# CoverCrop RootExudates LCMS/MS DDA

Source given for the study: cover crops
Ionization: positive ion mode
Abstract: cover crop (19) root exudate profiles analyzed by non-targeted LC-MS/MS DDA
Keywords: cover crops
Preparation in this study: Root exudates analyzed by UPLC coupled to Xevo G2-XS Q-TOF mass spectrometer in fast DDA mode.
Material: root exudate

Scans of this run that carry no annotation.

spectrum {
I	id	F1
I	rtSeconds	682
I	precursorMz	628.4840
m/z,Rel. Int.
89.0553,0.10
89.0628,0.20
133.0883,1.00
177.1093,0.19
187.1120,0.08
194.9869,0.12
253.1657,0.07
257.2585,0.10
317.1306,0.07
371.0356,0.12
386.2699,0.08
401.2636,0.10
415.2587,0.29
483.8255,0.07
491.6911,0.12
502.9655,0.10
529.8298,0.08
559.6378,0.07
}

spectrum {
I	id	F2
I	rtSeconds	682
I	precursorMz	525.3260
m/z,Rel. Int.
89.0575,0.45
97.1038,0.36
133.0882,1.00
140.1224,0.45
189.0674,0.30
216.0781,0.30
227.2079,0.32
239.0421,0.51
239.1471,0.30
252.1954,0.33
257.0349,0.30
327.2017,0.56
355.2821,0.30
368.0389,0.32
393.0234,0.30
435.2659,0.30
485.3084,0.36
507.3057,0.74
}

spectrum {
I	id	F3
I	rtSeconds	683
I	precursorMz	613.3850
m/z,Rel. Int.
89.0562,0.44
97.0968,0.47
131.0724,0.47
279.1061,0.44
287.1892,0.67
318.8723,0.44
333.0266,0.40
343.2231,0.47
387.2518,1.00
452.1942,0.67
467.1445,0.49
474.3436,0.42
516.4649,0.60
567.2383,0.53
573.4491,0.56
594.5076,0.49
595.5161,0.51
608.0270,0.62
}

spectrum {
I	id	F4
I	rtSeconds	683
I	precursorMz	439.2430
m/z,Rel. Int.
89.0645,0.09
107.9657,0.03
143.8182,0.03
161.0445,0.04
225.0784,0.05
271.0885,0.03
271.1393,0.03
281.1414,0.08
309.2220,0.03
327.1151,0.06
327.1445,1.00
328.1441,0.14
328.1616,0.05
337.1959,0.04
337.2059,0.06
399.2014,0.05
404.2990,0.04
412.2289,0.04
}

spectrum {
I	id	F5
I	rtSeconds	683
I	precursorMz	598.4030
m/z,Rel. Int.
59.0478,0.27
59.0509,0.32
115.0798,0.24
128.0788,0.31
173.1187,0.23
174.1246,0.26
230.8429,0.23
255.2294,0.25
256.2486,0.24
269.2456,0.72
269.2581,1.00
287.0165,0.33
287.0852,0.37
339.9070,0.29
345.1455,0.34
397.1912,0.27
435.4354,0.25
553.3464,0.32
}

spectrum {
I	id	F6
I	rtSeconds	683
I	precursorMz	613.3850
m/z,Rel. Int.
89.0625,1.00
112.0910,0.37
215.1409,0.29
231.1197,0.45
259.1158,0.32
262.1440,0.28
306.0590,0.41
333.0955,0.52
371.1676,0.32
409.6534,0.32
413.2813,0.85
443.2892,0.31
445.2484,0.32
473.3579,0.37
476.7951,0.32
485.5566,0.32
492.3482,0.40
611.6884,0.29
}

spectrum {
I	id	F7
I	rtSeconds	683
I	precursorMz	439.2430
m/z,Rel. Int.
181.0903,0.07
225.0742,0.04
281.1280,0.09
281.1433,0.11
327.1429,1.00
328.1407,0.08
328.1597,0.03
345.1939,0.04
399.1857,0.04
}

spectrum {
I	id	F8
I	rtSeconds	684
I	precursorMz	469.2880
m/z,Rel. Int.
77.0408,0.38
137.1010,0.43
171.1269,0.27
186.9955,0.27
189.1043,0.25
210.0498,0.28
230.9797,0.21
261.1407,0.25
272.1588,0.22
328.0373,0.27
352.2614,0.24
386.9178,0.34
388.9205,0.21
429.2263,1.00
429.2974,0.27
451.2072,0.26
451.2985,0.27
452.1792,0.22
}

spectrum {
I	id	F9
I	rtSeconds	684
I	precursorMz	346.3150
m/z,Rel. Int.
81.0335,0.38
105.0387,0.55
137.0477,0.89
161.0491,0.53
175.0613,0.49
177.1720,0.66
187.8228,0.42
197.1601,0.38
203.1854,0.79
204.1407,0.91
204.1836,0.66
219.1239,1.00
223.0611,0.45
233.2490,0.40
247.1091,0.83
259.2508,0.45
305.2583,0.43
311.2310,0.40
}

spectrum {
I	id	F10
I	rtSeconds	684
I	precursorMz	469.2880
m/z,Rel. Int.
89.0616,0.48
122.9498,0.46
153.0981,0.39
175.0370,0.49
191.9321,0.46
199.0761,0.41
207.0669,0.70
211.9751,0.74
215.0858,0.80
256.2209,0.67
320.7342,1.00
330.1409,0.77
340.2339,0.39
389.1089,0.46
397.2321,0.74
427.3305,0.62
428.2607,0.87
429.3120,0.43
}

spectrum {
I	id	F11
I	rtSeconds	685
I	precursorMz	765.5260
m/z,Rel. Int.
297.8156,0.05
348.8364,0.03
349.2082,0.04
452.1419,0.03
459.2690,0.03
481.7964,0.03
496.4224,0.03
505.7201,0.04
509.0130,0.03
535.3516,0.03
608.3691,0.06
625.6479,0.03
691.0582,0.03
706.6393,0.04
724.2444,0.03
726.9612,0.03
734.5967,0.04
765.5314,1.00
}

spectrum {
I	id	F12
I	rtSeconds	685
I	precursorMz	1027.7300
m/z,Rel. Int.
117.1000,1.00
321.1268,0.42
376.1000,0.40
514.8540,0.40
612.1249,0.44
744.6819,0.42
849.7999,0.54
873.3105,0.46
892.5585,0.40
915.4620,0.50
919.5378,0.52
961.1683,0.50
969.6580,0.40
993.3598,0.38
}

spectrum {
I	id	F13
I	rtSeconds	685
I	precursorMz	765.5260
m/z,Rel. Int.
159.0693,0.23
232.1229,0.31
439.2579,0.24
439.2747,0.24
455.9885,0.28
496.3406,1.00
531.1643,0.28
567.0923,0.30
606.5518,0.31
623.3188,0.24
674.0829,0.25
707.9453,0.29
748.8939,0.23
749.5114,0.25
750.3599,0.34
756.9180,0.23
}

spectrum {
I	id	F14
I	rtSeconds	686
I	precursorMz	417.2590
m/z,Rel. Int.
110.9981,0.03
129.0194,1.00
129.0287,0.31
138.9945,0.06
139.0017,0.17
140.0083,0.03
142.9477,0.04
185.0814,0.33
185.0935,0.07
229.0303,0.04
239.1301,0.03
245.7550,0.04
289.1682,0.04
289.1902,0.05
290.8999,0.04
311.0396,0.04
374.3260,0.04
381.3041,0.07
}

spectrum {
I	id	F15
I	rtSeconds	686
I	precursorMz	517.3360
m/z,Rel. Int.
83.0853,0.75
142.9451,0.46
177.1158,0.79
189.1021,0.44
258.1950,0.44
286.0148,0.37
302.2171,0.52
308.1907,0.37
327.1975,0.42
361.0748,0.52
399.2367,0.40
415.2162,0.50
418.3156,0.50
419.2365,0.50
441.8026,1.00
458.3738,0.58
466.2875,0.42
477.2720,0.52
}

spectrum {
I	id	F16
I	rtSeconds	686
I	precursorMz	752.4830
m/z,Rel. Int.
288.1404,0.03
307.2194,0.03
344.9048,0.04
354.2456,0.05
364.2675,0.04
425.7664,0.03
475.7317,0.02
488.2275,0.03
560.7494,0.03
579.7940,0.02
626.9725,0.03
632.8555,0.03
686.7757,0.07
688.8787,0.07
721.8168,0.06
723.4237,0.03
732.3922,0.03
752.4871,1.00
}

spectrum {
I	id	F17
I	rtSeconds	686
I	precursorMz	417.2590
m/z,Rel. Int.
111.0105,0.13
111.0180,0.04
114.0951,0.03
129.0185,1.00
139.0063,0.12
169.0570,0.04
185.0751,0.06
185.0854,0.06
300.2002,0.03
376.2572,0.08
377.2826,0.04
}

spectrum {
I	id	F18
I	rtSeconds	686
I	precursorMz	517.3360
m/z,Rel. Int.
100.1124,0.78
111.0810,0.56
129.0602,0.56
199.1109,0.83
203.1128,0.61
209.1572,0.61
268.1915,0.56
274.2176,0.56
292.0554,0.72
298.2581,1.00
308.1082,0.58
349.0364,0.67
383.2307,0.58
405.2790,0.56
434.7532,0.78
471.2327,0.56
476.2847,0.56
487.1685,0.58
}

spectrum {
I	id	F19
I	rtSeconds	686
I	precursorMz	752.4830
m/z,Rel. Int.
336.2366,0.03
346.2368,0.03
439.2878,0.03
444.8216,0.04
553.0016,0.02
576.3680,0.03
609.2445,0.02
622.8478,0.03
651.8965,0.03
663.4464,0.04
666.4042,0.03
691.9448,0.03
737.4422,0.04
752.4914,1.00
}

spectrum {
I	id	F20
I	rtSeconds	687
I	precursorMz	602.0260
m/z,Rel. Int.
114.0872,0.60
123.9366,0.49
251.1298,0.53
283.2694,0.70
394.2943,0.51
438.7992,0.60
490.3041,0.58
517.2946,0.51
518.2769,0.53
542.3915,0.51
559.3264,0.86
561.2564,0.56
565.6060,0.70
566.5217,0.67
579.3259,0.49
582.2461,0.67
584.7398,0.63
588.6920,1.00
}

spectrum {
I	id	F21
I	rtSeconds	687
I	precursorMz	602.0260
m/z,Rel. Int.
271.1492,0.66
281.1805,0.41
313.1934,0.75
332.1226,0.41
359.2040,0.45
412.1758,0.39
439.1103,0.45
446.1823,0.43
482.3512,0.43
503.8417,0.50
506.1422,0.45
511.0027,0.54
520.2543,0.39
542.3157,0.57
545.2617,0.41
547.2731,1.00
579.8388,0.52
592.1010,0.38
}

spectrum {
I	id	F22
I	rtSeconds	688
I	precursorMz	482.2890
m/z,Rel. Int.
89.0590,0.58
91.0732,0.45
133.0941,0.72
171.1046,0.42
177.1139,0.42
179.1087,0.38
183.1019,0.46
209.0688,0.51
281.0985,0.40
283.1863,0.92
284.1860,0.48
309.2840,0.72
381.8391,0.46
400.8873,0.42
410.2971,0.57
433.9189,0.43
441.2559,1.00
441.2957,0.78
}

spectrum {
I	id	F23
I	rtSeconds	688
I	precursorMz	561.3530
m/z,Rel. Int.
213.7741,0.07
275.1285,0.03
306.0980,0.03
333.7943,0.03
341.3375,0.04
361.0271,0.03
377.2518,0.03
417.3250,0.03
435.2558,0.03
443.2933,0.03
468.2008,0.04
503.3183,0.09
520.2673,0.03
525.3337,0.03
525.8506,0.03
538.9976,0.03
561.3541,1.00
}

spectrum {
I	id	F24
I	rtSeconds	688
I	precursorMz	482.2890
m/z,Rel. Int.
89.0542,0.20
89.0591,0.45
133.0858,0.21
174.0126,0.18
218.1186,0.18
221.1381,0.41
307.0859,0.17
324.8945,1.00
339.3031,0.17
370.1334,0.17
392.2595,0.26
413.0637,0.20
425.2843,0.87
425.2998,0.46
440.2634,0.21
441.2741,0.42
441.3078,0.32
454.2946,0.23
}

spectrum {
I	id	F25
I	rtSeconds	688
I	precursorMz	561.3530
m/z,Rel. Int.
93.0743,0.08
107.9718,0.14
157.0138,0.07
230.0757,0.06
300.7419,0.08
307.1452,0.10
378.9569,0.07
383.2512,0.06
391.8282,0.06
408.2590,0.06
439.8038,0.11
474.2861,0.10
525.3478,0.10
525.8510,0.07
526.4944,0.08
539.3504,0.10
544.4871,0.06
561.3500,1.00
}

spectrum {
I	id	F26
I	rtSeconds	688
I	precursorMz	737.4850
m/z,Rel. Int.
137.1006,0.06
179.1256,0.04
303.1110,0.04
350.8549,0.05
380.2121,0.05
380.2380,0.04
441.0280,0.06
450.9582,0.04
495.1863,0.04
524.3553,0.05
553.3570,0.10
576.3599,0.05
650.8033,0.09
670.3029,0.06
675.1281,0.04
680.4553,0.05
710.3959,0.04
737.4852,1.00
}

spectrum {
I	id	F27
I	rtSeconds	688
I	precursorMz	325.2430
m/z,Rel. Int.
83.0896,0.08
93.0710,0.08
109.1016,0.08
111.0725,0.13
116.1065,0.12
151.0774,0.10
203.0730,0.12
203.1473,0.11
215.8931,0.13
268.0148,0.09
282.2236,0.10
284.1274,0.11
284.2949,1.00
284.3103,0.51
285.1018,0.14
285.2896,0.13
285.3069,0.32
285.9612,0.09
}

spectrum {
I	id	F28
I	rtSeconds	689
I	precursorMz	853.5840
m/z,Rel. Int.
282.1857,0.04
333.0989,0.02
359.2246,0.04
416.3825,0.02
457.2145,0.02
519.2012,0.03
537.3980,0.03
556.1866,0.02
574.7477,0.02
652.9072,0.02
772.9380,0.02
807.9445,0.03
812.8906,0.02
812.9861,0.02
813.5308,0.02
835.9907,0.02
853.5907,1.00
}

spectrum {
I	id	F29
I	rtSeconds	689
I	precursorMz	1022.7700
m/z,Rel. Int.
117.0906,0.36
141.0905,0.41
233.1882,0.48
277.1615,0.43
289.1956,0.66
349.2425,0.69
407.2998,0.41
465.3386,1.00
466.3576,0.95
493.8671,0.48
697.4979,0.55
704.2308,0.43
818.5139,0.40
821.5152,0.41
865.0026,0.48
947.6470,0.36
977.1705,0.60
1006.7592,0.88
}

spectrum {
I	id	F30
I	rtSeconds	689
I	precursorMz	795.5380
m/z,Rel. Int.
175.1453,0.03
200.1668,0.03
247.1447,0.03
353.2264,0.03
454.8652,0.03
523.9357,0.02
560.4781,0.03
592.0515,0.06
610.3831,0.07
612.3647,0.03
625.1025,0.09
626.2708,0.09
629.8610,0.06
642.8485,0.03
711.3199,0.03
719.4111,0.03
724.8610,0.05
795.5461,1.00
}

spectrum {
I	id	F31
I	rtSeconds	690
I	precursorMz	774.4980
m/z,Rel. Int.
117.0921,0.02
131.1074,0.04
175.1381,0.04
368.2384,0.02
374.3337,0.03
417.2092,0.02
455.2645,0.03
464.4232,0.04
481.2924,0.03
511.9187,0.06
591.3610,0.03
598.6884,0.03
608.8474,0.03
623.3752,0.02
654.6865,0.03
690.2888,0.02
715.3934,0.04
774.5038,1.00
}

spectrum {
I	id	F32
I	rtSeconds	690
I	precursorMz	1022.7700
m/z,Rel. Int.
99.0793,0.19
101.1023,0.42
115.0698,0.18
117.0922,0.19
175.1315,0.65
233.1631,0.31
233.1748,0.49
233.1847,1.00
258.1040,0.26
273.2118,0.18
291.2099,0.25
291.2366,0.22
349.2585,0.19
589.2208,0.23
918.1990,0.24
930.6857,0.24
1005.7117,0.19
1005.7443,0.38
}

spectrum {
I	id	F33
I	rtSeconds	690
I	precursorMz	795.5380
m/z,Rel. Int.
159.0684,0.10
337.3300,0.05
437.2898,0.05
499.7690,0.05
567.0882,0.06
602.6468,0.05
620.4031,0.06
658.5729,0.07
675.7660,0.07
677.4788,0.06
689.9925,0.05
723.4058,0.05
750.9800,0.05
752.9890,0.05
764.1660,0.07
774.4762,0.05
777.5945,0.07
795.5448,1.00
}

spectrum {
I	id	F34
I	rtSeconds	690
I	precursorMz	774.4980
m/z,Rel. Int.
101.0952,0.05
117.0949,0.12
132.0412,0.04
175.1345,0.05
285.8372,0.04
386.7903,0.04
448.0995,0.05
511.1317,0.04
513.2892,0.06
631.4072,0.04
671.0943,0.05
696.8419,0.05
716.4417,0.04
737.8294,0.07
747.0287,0.08
757.5519,0.06
758.4088,0.09
774.5015,1.00
}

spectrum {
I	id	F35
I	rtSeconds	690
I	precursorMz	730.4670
m/z,Rel. Int.
89.0597,0.58
168.1265,0.64
227.2360,0.92
361.7804,0.58
367.7406,0.92
390.7762,0.72
428.2917,0.67
451.3927,0.64
560.9477,0.81
609.8959,0.72
623.3521,0.67
629.0890,0.61
637.2722,1.00
684.2303,0.72
684.3849,0.67
686.2712,0.75
687.7655,0.58
697.9308,0.61
}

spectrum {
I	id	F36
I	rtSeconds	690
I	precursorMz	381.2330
m/z,Rel. Int.
69.0338,0.65
89.9921,0.49
100.1138,0.57
163.1525,0.57
219.2148,0.54
232.2096,0.54
252.1530,0.73
261.1482,0.59
269.1590,0.81
282.8253,0.51
307.1548,0.65
309.1230,0.54
335.1421,0.51
340.2780,1.00
364.3828,0.59
}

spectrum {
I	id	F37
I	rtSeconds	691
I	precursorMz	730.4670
m/z,Rel. Int.
209.0911,0.03
249.0576,0.02
330.1158,0.01
415.2412,0.02
433.2778,0.02
462.9736,0.02
476.0891,0.02
508.0590,0.01
509.1022,0.01
525.3618,0.01
554.7761,0.02
558.0356,0.01
570.2382,0.01
574.3607,0.04
668.0986,0.02
670.6243,0.01
694.4619,0.03
730.4756,1.00
}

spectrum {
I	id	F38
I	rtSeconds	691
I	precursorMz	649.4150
m/z,Rel. Int.
83.0838,0.48
145.1206,0.60
227.1362,1.00
245.2260,0.40
306.9005,0.58
347.1590,0.69
362.2312,0.42
373.3396,0.56
384.9843,0.40
416.2280,0.67
416.9000,0.44
503.7604,0.44
551.1189,0.44
566.9811,0.48
610.0175,0.44
620.4360,0.40
620.9301,0.75
645.4060,0.50
}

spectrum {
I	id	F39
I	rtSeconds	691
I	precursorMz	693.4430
m/z,Rel. Int.
268.1422,0.02
315.0831,0.02
378.9572,0.02
455.2741,0.02
457.0575,0.02
540.8962,0.02
554.3679,0.02
579.8904,0.03
581.3613,0.02
589.6869,0.05
600.0546,0.02
606.5054,0.02
643.4308,0.02
693.4496,1.00
}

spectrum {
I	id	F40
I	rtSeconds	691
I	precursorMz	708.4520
m/z,Rel. Int.
191.1309,0.03
342.8929,0.03
351.2215,0.03
355.0734,0.03
355.1634,0.03
389.8510,0.03
415.0676,0.04
520.9261,0.05
530.2765,0.12
541.2648,0.06
615.3211,0.04
615.4239,0.07
641.4029,0.03
647.4709,0.03
651.5595,0.03
653.5284,0.03
664.2720,0.03
708.4592,1.00
}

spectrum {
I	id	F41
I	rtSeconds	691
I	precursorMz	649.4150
m/z,Rel. Int.
56.0632,0.39
133.0883,0.27
283.2705,1.00
400.3292,0.41
401.9752,0.35
409.2254,0.53
420.0958,0.24
423.2530,0.31
459.1108,0.27
481.2233,0.88
490.3703,0.24
591.3937,0.33
603.2841,0.24
604.0616,0.24
612.5437,0.24
612.9120,0.26
620.4055,0.64
632.3510,0.55
}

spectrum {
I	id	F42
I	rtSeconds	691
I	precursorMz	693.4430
m/z,Rel. Int.
117.9652,0.26
189.0449,0.26
191.0965,0.26
208.1227,0.29
229.1853,1.00
231.1653,0.26
269.1154,0.27
308.1872,0.30
371.0476,0.26
372.7975,0.29
474.8010,0.26
551.1347,0.27
562.3626,0.29
563.2868,0.29
595.1670,0.43
606.8512,0.56
621.7723,0.29
633.3881,0.39
}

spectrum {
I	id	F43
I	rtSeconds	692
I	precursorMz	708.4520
m/z,Rel. Int.
115.0707,0.01
117.0822,0.01
299.1767,0.01
338.2144,0.03
388.2349,0.01
394.2461,0.01
461.3332,0.02
491.2751,0.01
578.0173,0.02
592.0462,0.01
595.2615,0.02
631.3839,0.01
633.1367,0.02
661.9935,0.03
667.4867,0.02
677.5735,0.01
680.7662,0.02
708.4623,1.00
}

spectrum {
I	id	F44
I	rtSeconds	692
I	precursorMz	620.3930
m/z,Rel. Int.
113.0410,0.27
185.1371,0.30
245.1957,0.26
265.8714,0.77
317.0817,0.23
335.8954,0.35
369.1917,0.29
384.2480,0.23
389.3494,0.44
433.0309,1.00
479.2713,0.27
484.3560,0.33
489.3253,0.23
495.1369,0.24
531.3580,0.27
549.4441,0.27
579.3810,0.55
584.8892,0.23
}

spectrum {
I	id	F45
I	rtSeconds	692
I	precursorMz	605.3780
m/z,Rel. Int.
111.0426,0.14
117.0906,0.12
166.1269,0.11
203.1066,0.11
215.0683,0.10
299.0840,0.14
307.2140,0.11
376.7519,0.11
378.8344,0.12
437.2323,0.24
519.9220,0.13
531.2688,0.11
538.2955,0.25
570.4794,0.13
582.8798,0.14
587.3585,0.24
594.0515,0.11
605.3788,1.00
}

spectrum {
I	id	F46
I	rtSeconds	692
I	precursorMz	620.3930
m/z,Rel. Int.
159.1425,0.56
323.0667,0.71
336.1541,0.56
337.6656,0.59
351.2202,0.71
364.1608,0.68
435.2147,0.53
450.0864,0.76
465.8053,0.59
470.1867,0.97
507.3448,0.59
552.9116,1.00
554.9447,0.65
556.7874,0.65
556.8872,0.71
562.3530,0.59
598.8461,0.56
615.1369,0.56
}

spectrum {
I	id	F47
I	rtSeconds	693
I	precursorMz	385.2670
m/z,Rel. Int.
62.9880,0.86
107.0906,0.35
129.1091,0.37
135.1136,0.39
150.9645,0.45
151.0506,0.37
152.0430,0.37
157.0934,0.43
167.0662,0.45
207.1184,0.55
215.1444,0.39
218.9643,0.51
226.1713,0.47
271.1145,0.47
285.1503,0.35
304.1763,0.35
351.2179,1.00
368.3415,0.82
}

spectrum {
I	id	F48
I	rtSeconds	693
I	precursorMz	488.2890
m/z,Rel. Int.
96.0841,0.29
99.0073,0.40
100.1134,0.29
160.9647,0.31
207.0620,0.28
254.9560,0.26
261.0612,1.00
303.1194,0.32
373.0695,0.40
376.8286,0.35
380.2513,0.38
389.2826,0.46
397.0926,0.37
430.1455,0.44
436.7444,0.34
447.2677,0.32
448.1304,0.37
471.3502,0.29
}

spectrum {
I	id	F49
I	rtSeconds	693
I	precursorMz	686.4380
m/z,Rel. Int.
70.0648,0.30
146.0939,1.00
205.1448,0.45
287.2689,0.33
301.0727,0.27
311.2932,0.33
325.2294,0.71
345.3060,0.32
356.2373,0.41
404.9944,0.30
427.0843,0.76
467.4668,0.33
521.3412,0.33
545.3034,0.35
547.7719,0.52
657.9125,0.52
660.3874,0.50
669.4968,0.32
}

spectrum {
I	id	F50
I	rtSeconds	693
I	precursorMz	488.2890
m/z,Rel. Int.
89.0612,0.62
198.8622,0.57
201.0826,0.60
215.1133,0.52
225.1202,0.60
262.0880,0.55
288.9418,1.00
295.1896,0.55
299.1148,0.90
304.1074,0.75
326.9932,0.57
327.1711,0.98
335.1692,0.57
380.1443,0.60
444.1207,0.57
458.4055,0.65
462.2288,1.00
471.3521,0.52
}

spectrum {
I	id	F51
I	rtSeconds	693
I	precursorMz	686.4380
m/z,Rel. Int.
117.0822,0.01
118.1005,0.01
178.1097,0.01
254.8286,0.02
257.2480,0.02
282.0547,0.01
301.2691,0.01
301.2860,0.02
342.0138,0.01
372.2574,0.02
396.2506,0.02
442.9107,0.02
540.0269,0.04
573.7124,0.02
605.0727,0.02
640.4023,0.02
649.3642,0.01
686.4473,1.00
}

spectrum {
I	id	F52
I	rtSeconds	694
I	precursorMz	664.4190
m/z,Rel. Int.
97.0681,0.19
103.0778,0.17
117.0910,0.18
133.0843,0.21
143.1104,0.26
231.1666,0.35
253.1675,1.00
344.9864,0.19
353.2055,0.19
421.2043,0.21
508.0665,0.20
566.2216,0.28
566.2881,0.29
583.1214,0.21
589.0561,0.24
601.3276,0.18
647.8932,0.22
649.7173,0.19
}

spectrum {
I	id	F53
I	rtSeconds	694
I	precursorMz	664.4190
m/z,Rel. Int.
89.0556,0.55
101.0964,0.60
149.0298,1.00
195.0871,0.53
226.0591,0.65
327.7865,0.55
330.9051,0.62
395.7799,0.65
433.3029,0.72
528.7753,0.53
533.4819,0.90
545.1257,0.50
547.2836,0.62
563.2868,0.50
567.3502,0.70
577.0269,0.57
622.7110,0.53
656.0172,0.90
}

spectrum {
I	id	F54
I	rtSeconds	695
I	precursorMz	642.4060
m/z,Rel. Int.
87.0852,0.57
90.0627,0.62
115.0575,0.57
199.2160,0.59
219.1410,1.00
243.2311,0.89
255.2224,0.65
257.2426,0.65
345.2954,0.65
359.3321,0.73
401.7388,0.78
410.0086,0.76
420.3788,0.81
452.8922,0.70
480.3056,0.68
580.9249,0.65
635.4114,0.78
640.1655,1.00
}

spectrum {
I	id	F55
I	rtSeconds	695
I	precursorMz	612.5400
m/z,Rel. Int.
89.0686,0.06
141.0631,0.03
255.2325,1.00
256.2307,0.12
256.2436,0.06
283.2630,0.87
284.2669,0.15
334.0962,0.03
375.3384,0.05
572.2909,0.04
572.9919,0.03
612.5461,0.36
}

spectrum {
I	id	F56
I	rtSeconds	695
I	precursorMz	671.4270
m/z,Rel. Int.
133.0906,0.19
177.1076,0.19
244.2255,0.23
321.1053,1.00
391.2360,0.20
393.0447,0.27
459.2846,0.26
471.1871,0.34
490.6560,0.30
563.3931,0.22
584.9634,0.29
597.8746,0.24
605.9388,0.21
617.0839,0.26
625.2879,0.26
630.3831,0.32
635.1583,0.30
653.5084,0.33
}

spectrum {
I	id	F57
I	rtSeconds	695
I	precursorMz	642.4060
m/z,Rel. Int.
89.0580,1.00
89.0645,0.46
113.0640,0.28
116.0991,0.26
133.0883,0.24
134.0988,0.29
145.1050,0.21
156.1037,0.21
166.1256,0.21
208.1115,0.24
269.2027,0.35
297.2004,0.35
329.1810,0.22
444.2255,0.37
474.8741,0.42
617.4067,0.39
623.3036,0.28
635.6279,0.22
}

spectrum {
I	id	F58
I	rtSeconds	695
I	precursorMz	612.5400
m/z,Rel. Int.
255.2326,1.00
256.2347,0.09
283.2637,0.84
284.2673,0.11
}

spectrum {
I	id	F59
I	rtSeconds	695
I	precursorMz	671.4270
m/z,Rel. Int.
131.0913,1.00
175.1327,0.36
214.1376,0.36
224.0386,0.39
233.1742,0.34
263.1187,0.39
329.2454,0.38
393.2824,0.36
406.2648,0.38
417.1465,0.35
458.1644,0.87
473.8579,0.43
525.3438,0.38
533.8345,0.48
555.3018,0.36
627.3881,0.35
630.9597,0.39
651.3454,0.32
}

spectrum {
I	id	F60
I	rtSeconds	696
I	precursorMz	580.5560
m/z,Rel. Int.
103.0733,0.08
232.8904,0.07
237.1464,0.18
282.2803,1.00
283.2769,0.07
422.3185,0.08
427.2185,0.20
453.6932,0.07
460.7621,0.06
481.8114,0.07
525.8204,0.06
542.3812,0.08
553.3251,0.09
562.5334,0.07
562.5779,0.15
562.5964,0.08
569.3625,0.08
580.5630,0.24
}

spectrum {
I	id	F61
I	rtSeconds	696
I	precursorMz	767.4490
m/z,Rel. Int.
130.0369,0.02
146.0967,0.01
332.1896,0.02
369.2251,0.02
387.2176,0.02
405.0072,0.01
429.2824,0.03
463.1675,0.01
491.7774,0.02
496.2986,0.01
507.0257,0.02
550.1826,0.01
613.8507,0.02
684.2536,0.01
727.2681,0.02
731.4988,0.02
750.5633,0.02
767.4502,1.00
}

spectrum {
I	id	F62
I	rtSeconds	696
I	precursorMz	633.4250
m/z,Rel. Int.
195.0690,0.26
209.0827,0.20
230.1472,0.20
238.8220,0.33
280.3121,0.62
332.0466,0.33
357.1771,0.20
506.2693,0.22
513.7536,0.26
515.3577,0.40
528.2513,0.30
531.1744,0.20
540.8287,0.27
556.3273,0.23
562.4681,0.19
565.2897,0.25
592.4419,0.59
633.4210,1.00
}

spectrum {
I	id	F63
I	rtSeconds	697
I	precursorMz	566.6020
m/z,Rel. Int.
181.1029,0.29
236.1151,1.00
268.1425,0.54
278.8063,0.24
292.1618,0.41
292.2618,0.28
294.1997,0.50
314.2217,0.49
390.2248,0.35
393.2573,0.27
419.6758,0.26
426.9117,0.33
438.3129,0.27
444.8175,0.29
520.3288,0.27
532.3256,0.33
550.1708,0.29
555.7980,0.30
}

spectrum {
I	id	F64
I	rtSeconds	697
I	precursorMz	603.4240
m/z,Rel. Int.
183.0938,0.30
242.0790,0.37
253.1352,0.31
255.9457,0.30
285.1346,0.52
347.0006,0.30
366.4301,0.30
376.1259,0.30
387.7310,0.33
395.2254,0.36
469.3009,0.51
473.3203,0.61
511.8723,1.00
516.8942,0.34
521.4639,0.36
556.3558,0.33
568.3569,0.31
586.3553,0.42
}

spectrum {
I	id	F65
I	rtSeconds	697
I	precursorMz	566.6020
m/z,Rel. Int.
107.9698,0.36
140.0750,1.00
222.0411,0.33
233.1219,0.71
284.2643,0.41
285.8320,0.30
287.1704,0.35
311.3036,0.33
317.2036,0.48
324.1966,0.36
326.9968,0.32
360.2512,0.32
381.1098,0.53
389.1546,0.32
402.7573,0.32
448.3391,0.36
509.2990,0.36
526.3126,0.39
}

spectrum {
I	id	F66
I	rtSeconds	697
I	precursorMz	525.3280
m/z,Rel. Int.
125.1300,0.91
133.0903,0.86
211.1381,0.82
217.0513,0.77
222.1558,0.75
256.2731,0.59
270.2088,0.89
271.0286,0.55
336.1030,0.70
371.2169,0.66
413.7220,1.00
414.0870,0.57
427.8434,0.59
454.2598,0.57
468.2986,0.77
475.8092,0.66
496.3305,0.61
508.2145,0.64
}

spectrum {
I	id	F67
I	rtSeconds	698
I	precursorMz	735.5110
m/z,Rel. Int.
247.1269,0.74
370.8336,0.61
414.2316,0.53
418.1773,0.63
465.1379,0.50
497.2242,0.71
555.7590,0.61
575.2017,0.53
606.7140,1.00
623.3920,0.47
657.4105,0.71
676.4715,0.63
689.5807,0.58
694.4264,0.61
695.3289,0.76
701.9454,0.58
}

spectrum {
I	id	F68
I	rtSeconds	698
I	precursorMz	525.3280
m/z,Rel. Int.
82.9551,0.59
100.1118,0.45
130.9915,0.51
133.0820,0.71
133.0902,0.47
167.1233,0.78
177.1109,1.00
226.9511,0.45
227.0267,0.76
327.2079,0.82
340.6656,0.45
341.2256,0.86
352.7416,0.41
434.1608,0.92
437.7623,0.45
466.3623,0.41
501.2175,0.76
}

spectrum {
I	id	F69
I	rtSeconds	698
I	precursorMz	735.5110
m/z,Rel. Int.
89.0651,0.07
123.9472,0.05
133.0870,0.06
279.1248,0.05
283.2683,0.05
284.2775,0.05
301.8104,0.04
438.3276,0.05
444.7398,0.05
466.8875,0.06
468.6976,0.06
475.6946,0.06
593.0626,0.08
598.3969,0.05
634.0052,0.07
657.3636,0.10
717.4228,0.10
735.5042,1.00
}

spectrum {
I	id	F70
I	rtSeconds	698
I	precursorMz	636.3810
m/z,Rel. Int.
101.0573,0.25
151.0824,0.34
255.0206,0.36
271.9325,0.29
343.2263,0.25
394.8697,0.29
409.2555,0.34
422.1329,0.30
436.2173,0.34
449.3778,0.27
449.6511,0.39
463.2025,0.24
508.3535,0.23
509.7526,0.25
591.3919,0.44
607.3749,0.25
622.1291,0.35
631.0634,1.00
}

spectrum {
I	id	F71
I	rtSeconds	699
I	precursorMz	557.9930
m/z,Rel. Int.
115.1007,0.58
117.0978,0.34
123.0821,0.38
175.1381,0.30
193.2127,0.38
223.0391,0.30
258.1511,0.41
258.9857,0.36
287.1503,0.31
325.1854,0.28
344.6675,0.33
353.1777,0.56
389.8406,0.41
482.3559,1.00
486.2599,0.33
517.2188,0.37
525.3609,0.31
548.8391,0.34
}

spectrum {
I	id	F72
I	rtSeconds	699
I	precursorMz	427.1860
m/z,Rel. Int.
121.1013,0.14
142.9429,1.00
146.0230,0.14
165.0466,0.17
177.1303,0.18
208.9801,0.17
255.0915,0.16
276.0887,0.14
299.1476,0.22
300.1712,0.16
302.1506,0.14
315.1523,0.15
317.1652,0.14
338.1998,0.16
344.8710,0.30
386.2574,0.26
387.2472,0.22
387.2833,0.41
}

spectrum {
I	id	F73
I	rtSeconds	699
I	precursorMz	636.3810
m/z,Rel. Int.
101.0649,0.75
137.0935,0.50
171.0583,0.40
173.0981,0.79
189.0236,0.48
195.1343,1.00
209.0293,0.50
248.1598,0.58
279.1495,0.38
314.1650,0.50
323.0458,0.48
477.3327,0.48
501.2855,0.44
521.3030,0.48
556.4798,0.69
600.3583,0.58
609.3675,0.40
620.1978,0.54
}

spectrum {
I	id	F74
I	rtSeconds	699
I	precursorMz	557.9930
m/z,Rel. Int.
207.9639,0.73
214.1502,1.00
221.1172,0.40
231.1887,0.53
256.2666,0.42
263.0880,0.47
269.8711,0.51
279.1920,0.44
301.9567,0.73
308.1926,0.44
325.0610,0.51
431.3546,0.44
447.2065,0.78
481.3352,0.47
494.3664,0.42
499.1178,0.42
539.3620,0.62
550.3752,0.44
}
